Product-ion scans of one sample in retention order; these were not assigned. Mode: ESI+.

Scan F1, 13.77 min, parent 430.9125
**LARGE (over 10%)** 429.289,428.755,362.895,260.984,226.949,158.962,148.037,96.922,90.976,80.950

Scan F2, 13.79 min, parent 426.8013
**LARGE (over 10%)** 288.939,258.889,226.948,190.901,184.895,161.080,158.953,116.974,107.966,90.976

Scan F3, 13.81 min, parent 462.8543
**LARGE (over 10%)** 460.967,393.100,329.019,296.875,294.939,226.953,162.914,158.966,134.964,90.975

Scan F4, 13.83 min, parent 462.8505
**LARGE (over 10%)** 441.313,392.830,332.820,277.983,252.988,226.948,208.902,190.098,158.963,90.978

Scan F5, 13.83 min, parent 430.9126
**LARGE (over 10%)** 429.305,427.871,362.926,266.805,226.950,184.890,175.959,162.903,158.965,90.979

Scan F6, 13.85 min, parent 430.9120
**LARGE (over 10%)** 429.281,226.950,158.963,90.978,80.950
**SMALL (up to 10%)** 346.778,264.101,242.829,226.907,96.925

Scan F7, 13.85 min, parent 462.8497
**LARGE (over 10%)** 337.099,326.881,296.015,294.942,243.934,227.952,226.950,184.893,158.965,90.976

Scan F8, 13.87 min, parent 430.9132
**LARGE (over 10%)** 226.951,226.911,158.962,90.978
**SMALL (up to 10%)** 428.346,320.866,298.867,295.055,221.062,159.958

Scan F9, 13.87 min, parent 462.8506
**LARGE (over 10%)** 226.951,158.963,90.978,80.949
**SMALL (up to 10%)** 416.704,395.005,337.272,301.974,284.858,200.955

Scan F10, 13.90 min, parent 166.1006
**LARGE (over 10%)** 166.097,149.072,148.087,138.054,133.937,127.051,125.099,109.076,83.061,80.953

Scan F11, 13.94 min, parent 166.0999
**LARGE (over 10%)** 166.100,148.085,126.084,124.088,83.062
**SMALL (up to 10%)** 149.098,149.080,126.130,125.109,123.090

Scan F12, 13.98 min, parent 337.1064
**LARGE (over 10%)** 337.106,269.102,197.975,190.902,184.886,135.078,132.991
**SMALL (up to 10%)** 252.875,181.975,90.979

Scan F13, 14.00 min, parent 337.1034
**LARGE (over 10%)** 337.107,190.914
**SMALL (up to 10%)** 292.964,242.889,213.113,170.886,151.095,134.023,111.114,82.943

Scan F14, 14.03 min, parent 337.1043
**LARGE (over 10%)** 337.105,335.249,107.965
**SMALL (up to 10%)** 335.081,226.915,208.912,158.962,151.864,97.102,80.948

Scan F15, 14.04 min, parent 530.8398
**LARGE (over 10%)** 226.951,226.902,158.965,90.976
**SMALL (up to 10%)** 472.991,395.230,362.923,217.032,196.020,192.079

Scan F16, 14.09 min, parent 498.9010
**LARGE (over 10%)** 456.975,430.912,362.924,362.826,331.070,273.306,244.936,226.948,158.964,90.976

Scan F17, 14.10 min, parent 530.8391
**LARGE (over 10%)** 226.949,158.963,135.003,90.976
**SMALL (up to 10%)** 346.943,336.831,296.865,211.053,210.886,204.019

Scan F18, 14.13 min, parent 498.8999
**LARGE (over 10%)** 497.338,362.925,362.874,226.952,218.919,184.890,158.964,90.976,80.946
**SMALL (up to 10%)** 302.857

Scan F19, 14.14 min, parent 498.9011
**LARGE (over 10%)** 362.935,326.876,226.950,158.960,90.977
**SMALL (up to 10%)** 496.345,328.976,253.875,218.928,128.962

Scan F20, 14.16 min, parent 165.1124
**LARGE (over 10%)** 165.111,149.105,148.089,125.080,124.086,108.060
**SMALL (up to 10%)** 157.926,147.083,123.092,83.062

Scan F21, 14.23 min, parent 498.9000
**LARGE (over 10%)** 430.915,362.922,294.936,252.874,227.952,226.951,216.920,158.964,90.979
**SMALL (up to 10%)** 284.821

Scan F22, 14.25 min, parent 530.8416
**LARGE (over 10%)** 296.862,226.951,158.966,90.977
**SMALL (up to 10%)** 494.774,487.830,352.804,294.947,213.040,191.905

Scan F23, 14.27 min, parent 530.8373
**LARGE (over 10%)** 362.919,226.950,158.959,90.975
**SMALL (up to 10%)** 317.012,302.859,294.941,265.960,160.026,138.057

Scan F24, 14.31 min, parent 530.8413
**LARGE (over 10%)** 492.320,420.772,393.015,362.930,282.279,270.976,226.950,218.934,216.922,158.961

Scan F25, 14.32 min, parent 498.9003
**LARGE (over 10%)** 430.910,362.933,294.930,226.953,226.930,184.889,158.963,109.969,90.977
**SMALL (up to 10%)** 304.882

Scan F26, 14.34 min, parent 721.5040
**LARGE (over 10%)** 721.505,686.438,685.434
**SMALL (up to 10%)** 719.505,686.385,685.508,663.457,495.271,254.003,226.948

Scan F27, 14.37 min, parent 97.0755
**LARGE (over 10%)** 97.077,96.981,96.083

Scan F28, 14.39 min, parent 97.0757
**LARGE (over 10%)** 97.076,81.039

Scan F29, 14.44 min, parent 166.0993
**LARGE (over 10%)** 166.097,148.082,125.077,124.083,83.059
**SMALL (up to 10%)** 148.067,126.080,123.110,108.083,81.070

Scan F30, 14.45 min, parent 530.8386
**LARGE (over 10%)** 397.027,362.919,275.018,227.956,226.950,207.982,174.915,158.963,140.068,90.977

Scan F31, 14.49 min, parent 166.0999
**LARGE (over 10%)** 166.100,163.926,148.092,126.109,126.084,125.081,124.086,123.090,109.038
**SMALL (up to 10%)** 109.072

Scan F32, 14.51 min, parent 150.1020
**LARGE (over 10%)** 150.104,134.070
**SMALL (up to 10%)** 136.100,133.057,110.084,90.977,80.951

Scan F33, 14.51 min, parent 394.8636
**LARGE (over 10%)** 337.065,327.014,326.938,322.240,227.955,226.950,196.175,158.964,90.976,80.945

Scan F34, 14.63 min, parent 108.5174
**LARGE (over 10%)** 108.515,106.010

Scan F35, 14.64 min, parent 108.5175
**LARGE (over 10%)** 98.014,96.009
**SMALL (up to 10%)** 97.002,89.954

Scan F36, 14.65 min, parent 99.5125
**LARGE (over 10%)** 97.010,88.005
**SMALL (up to 10%)** 98.009,97.100,96.922,92.947,89.003,87.979,78.988,74.938

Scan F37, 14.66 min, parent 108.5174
**LARGE (over 10%)** 105.014,99.951,98.014,97.026,96.010,87.004,86.006
**SMALL (up to 10%)** 95.024,89.009,88.023

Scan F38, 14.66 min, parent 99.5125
**LARGE (over 10%)** 98.007,97.010,88.004
**SMALL (up to 10%)** 96.893,96.006,89.002,88.087,87.004,79.000,78.003

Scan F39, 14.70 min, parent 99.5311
**LARGE (over 10%)** 98.007,97.029,97.009,96.010,88.023,88.004,87.005
**SMALL (up to 10%)** 92.994,89.018,74.936

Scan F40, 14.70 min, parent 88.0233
**LARGE (over 10%)** 86.028

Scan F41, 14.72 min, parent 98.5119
**LARGE (over 10%)** 97.008,96.008,87.004
**SMALL (up to 10%)** 96.095,95.010,90.949,88.023,88.007,87.069,76.997

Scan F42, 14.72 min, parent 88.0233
**LARGE (over 10%)** 86.006,85.990,77.999,74.939

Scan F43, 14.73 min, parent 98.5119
**LARGE (over 10%)** 97.009,96.009,87.004
**SMALL (up to 10%)** 95.009,91.955,90.946,90.009,88.006,87.102,87.059

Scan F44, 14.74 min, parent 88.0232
**LARGE (over 10%)** 86.005,79.003,77.999

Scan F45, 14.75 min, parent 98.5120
**LARGE (over 10%)** 96.009,87.004
**SMALL (up to 10%)** 97.011,95.013,90.949,90.103,87.062,86.007,82.996,77.999

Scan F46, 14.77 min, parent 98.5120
**LARGE (over 10%)** 96.009,87.005
**SMALL (up to 10%)** 97.010,95.032,95.013,91.038,90.947,86.872,86.007,77.998

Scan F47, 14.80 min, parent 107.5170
**LARGE (over 10%)** 104.018,98.999,98.014,97.009,95.011,87.008,86.007
**SMALL (up to 10%)** 105.016,103.999,90.081

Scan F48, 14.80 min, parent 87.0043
**LARGE (over 10%)** 87.004,86.962,86.007,85.964

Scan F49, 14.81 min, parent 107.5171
**LARGE (over 10%)** 104.011,95.028,95.011,87.003,86.006
**SMALL (up to 10%)** 98.015,96.021,95.047,93.015,77.998

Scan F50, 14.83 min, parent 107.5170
**LARGE (over 10%)** 98.015,97.009,96.011,95.011,88.955,87.006,86.007,77.999
**SMALL (up to 10%)** 97.028,74.946

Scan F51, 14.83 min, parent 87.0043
**LARGE (over 10%)** 87.130,87.003,86.007

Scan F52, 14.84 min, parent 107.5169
**LARGE (over 10%)** 104.018,98.015,96.012,95.011,87.007,86.006
**SMALL (up to 10%)** 104.900,93.020,91.028,80.019

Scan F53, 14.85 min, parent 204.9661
**LARGE (over 10%)** 204.966,195.995,192.039,191.948,186.957,185.055,181.955,181.037,161.022,119.956

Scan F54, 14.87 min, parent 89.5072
**LARGE (over 10%)** 87.004
**SMALL (up to 10%)** 88.003,86.007,77.997

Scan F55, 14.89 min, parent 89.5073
**LARGE (over 10%)** 87.004
**SMALL (up to 10%)** 86.977,86.007,77.999,77.965

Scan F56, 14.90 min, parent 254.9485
**LARGE (over 10%)** 254.951,252.959,246.923,231.936,213.926,212.960,203.936,195.910,183.914,169.932

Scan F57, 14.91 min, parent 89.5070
**LARGE (over 10%)** 87.004
**SMALL (up to 10%)** 86.004,77.999

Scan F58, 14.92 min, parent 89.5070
**LARGE (over 10%)** 87.004
**SMALL (up to 10%)** 86.971,86.006,78.000

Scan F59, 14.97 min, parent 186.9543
**LARGE (over 10%)** 184.972,181.950,163.940,153.957,145.929,136.951,128.950,119.973,118.940,117.980

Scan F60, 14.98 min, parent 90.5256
**LARGE (over 10%)** 88.024,87.005,86.000
**SMALL (up to 10%)** 79.063,79.018,78.932

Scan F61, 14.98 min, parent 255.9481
**LARGE (over 10%)** 234.951,232.933,217.044,213.921,205.050,204.946,203.942,203.904,186.936,169.932

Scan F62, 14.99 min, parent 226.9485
**LARGE (over 10%)** 204.964,186.954,181.950,180.946,175.038,163.941,157.063,133.949,114.969,91.054

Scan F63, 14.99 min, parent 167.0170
**LARGE (over 10%)** 142.963,125.984,84.960
**SMALL (up to 10%)** 159.970,150.963,117.963,112.964,108.959,102.971,102.958

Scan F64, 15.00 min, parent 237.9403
**LARGE (over 10%)** 231.931,213.922,203.937,186.936,185.936,183.910,169.933,168.924,167.902
**SMALL (up to 10%)** 179.927

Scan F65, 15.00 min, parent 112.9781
**LARGE (over 10%)** 108.957,106.964,106.015,101.946,100.943,98.008,97.010,90.947,89.004,88.002

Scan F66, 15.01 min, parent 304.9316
**LARGE (over 10%)** 287.929,286.903,283.909,281.918,276.900,264.905,263.910,253.883,226.889,136.050

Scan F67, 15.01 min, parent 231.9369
**LARGE (over 10%)** 230.089,226.956,206.949,203.945,188.941,186.935,185.056,175.039,165.937,129.071

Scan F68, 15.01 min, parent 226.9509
**LARGE (over 10%)** 213.052,204.966,187.954,187.035,186.955,181.952,163.939,145.932,114.971,103.056

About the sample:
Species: Citrus sinensis
Instrument: maXis 4G
Preparation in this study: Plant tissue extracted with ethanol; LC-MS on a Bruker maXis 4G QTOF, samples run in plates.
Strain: Parson Brown
Material: Budwood
Genotype: rootstock: Sour Orange
Health: Survivor
Hlb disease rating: 1.5
Project: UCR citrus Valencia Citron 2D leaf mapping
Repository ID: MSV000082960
